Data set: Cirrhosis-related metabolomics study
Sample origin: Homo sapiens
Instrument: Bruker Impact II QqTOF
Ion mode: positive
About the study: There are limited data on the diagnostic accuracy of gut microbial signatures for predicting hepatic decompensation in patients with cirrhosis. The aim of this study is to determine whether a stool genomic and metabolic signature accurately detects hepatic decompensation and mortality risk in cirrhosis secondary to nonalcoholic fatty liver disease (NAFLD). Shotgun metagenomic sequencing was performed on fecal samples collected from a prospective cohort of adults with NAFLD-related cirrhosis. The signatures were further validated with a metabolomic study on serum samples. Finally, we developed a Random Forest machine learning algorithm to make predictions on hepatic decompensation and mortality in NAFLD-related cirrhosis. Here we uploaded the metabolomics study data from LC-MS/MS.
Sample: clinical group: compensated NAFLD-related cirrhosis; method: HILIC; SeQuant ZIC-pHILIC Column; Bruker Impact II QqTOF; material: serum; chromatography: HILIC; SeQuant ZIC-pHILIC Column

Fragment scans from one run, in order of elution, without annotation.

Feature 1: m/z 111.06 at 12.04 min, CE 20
82.06,100.0; 83.06,81.6; 111.06,54.3

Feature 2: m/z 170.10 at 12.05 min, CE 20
83.06,22.0; 95.06,19.9; 96.07,55.3; 97.08,29.7; 109.08,54.6; 124.09,100.0; 170.10,29.6

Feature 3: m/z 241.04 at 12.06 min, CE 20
74.01,41.7; 74.03,61.2; 120.02,100.0; 122.03,31.3; 151.99,47.5

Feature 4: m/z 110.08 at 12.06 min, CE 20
82.06,100.0; 83.06,83.5

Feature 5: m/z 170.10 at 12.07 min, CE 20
83.06,18.1; 95.06,20.1; 96.07,59.6; 97.08,21.9; 109.08,20.8; 124.09,100.0; 170.10,29.1

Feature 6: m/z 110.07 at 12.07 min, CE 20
82.06,100.0; 83.06,81.9; 110.08,60.0

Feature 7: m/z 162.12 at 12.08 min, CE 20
162.12,100.0

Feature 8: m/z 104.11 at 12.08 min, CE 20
104.11,100.0

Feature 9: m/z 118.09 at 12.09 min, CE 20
118.09,100.0

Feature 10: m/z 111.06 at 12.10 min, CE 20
82.06,86.5; 83.06,100.0; 93.05,41.4; 111.06,77.1

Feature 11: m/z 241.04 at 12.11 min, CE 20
74.01,26.7; 74.03,94.3; 120.02,100.0; 122.03,48.7; 151.99,56.3; 241.04,21.8

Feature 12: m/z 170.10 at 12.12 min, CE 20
83.06,16.8; 95.06,14.5; 96.07,53.3; 109.08,19.5; 124.09,100.0; 170.10,20.8

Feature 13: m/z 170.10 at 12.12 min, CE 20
95.06,27.9; 96.07,100.0; 97.08,20.8; 109.08,59.2; 124.09,95.4; 170.10,56.3

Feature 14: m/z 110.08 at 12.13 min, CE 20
81.05,61.1; 82.06,84.1; 83.06,100.0; 110.08,53.3

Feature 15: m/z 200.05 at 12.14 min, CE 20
101.01,79.9; 119.02,100.0

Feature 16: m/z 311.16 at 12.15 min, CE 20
110.08,31.8; 156.08,100.0; 311.21,14.1

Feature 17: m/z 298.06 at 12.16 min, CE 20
177.04,100.0

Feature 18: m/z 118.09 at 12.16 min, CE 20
118.09,100.0

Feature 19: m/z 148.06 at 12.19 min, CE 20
84.05,100.0

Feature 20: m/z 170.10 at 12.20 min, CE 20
83.06,25.9; 95.07,21.8; 96.07,99.4; 109.08,42.9; 124.09,100.0; 170.10,42.8

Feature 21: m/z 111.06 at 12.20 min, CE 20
81.05,34.3; 82.06,100.0; 83.06,68.2; 93.05,31.8; 111.06,70.5

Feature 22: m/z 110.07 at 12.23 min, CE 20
81.05,33.5; 82.06,82.6; 83.06,100.0; 110.08,46.9

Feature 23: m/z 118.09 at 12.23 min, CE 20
118.09,100.0

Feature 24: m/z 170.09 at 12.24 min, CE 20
83.06,28.0; 95.06,34.5; 96.07,100.0; 109.08,29.7; 124.09,79.6; 170.10,51.3

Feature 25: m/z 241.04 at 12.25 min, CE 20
74.01,40.9; 74.03,50.1; 120.02,100.0; 122.03,31.3; 151.99,43.8

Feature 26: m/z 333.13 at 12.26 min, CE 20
178.06,100.0

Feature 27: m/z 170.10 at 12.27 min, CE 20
95.07,27.7; 96.07,100.0; 97.08,17.9; 109.08,47.9; 124.09,70.5; 126.11,23.5; 170.10,50.1

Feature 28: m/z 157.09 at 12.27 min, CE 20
82.06,9.3; 83.06,22.9; 93.05,14.2; 95.06,6.9; 110.08,100.0; 111.08,5.3

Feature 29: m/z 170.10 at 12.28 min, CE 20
95.06,28.3; 96.07,100.0; 97.08,20.4; 109.08,39.2; 124.09,86.6; 126.11,22.0; 170.10,38.4

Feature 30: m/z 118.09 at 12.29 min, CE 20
118.09,100.0
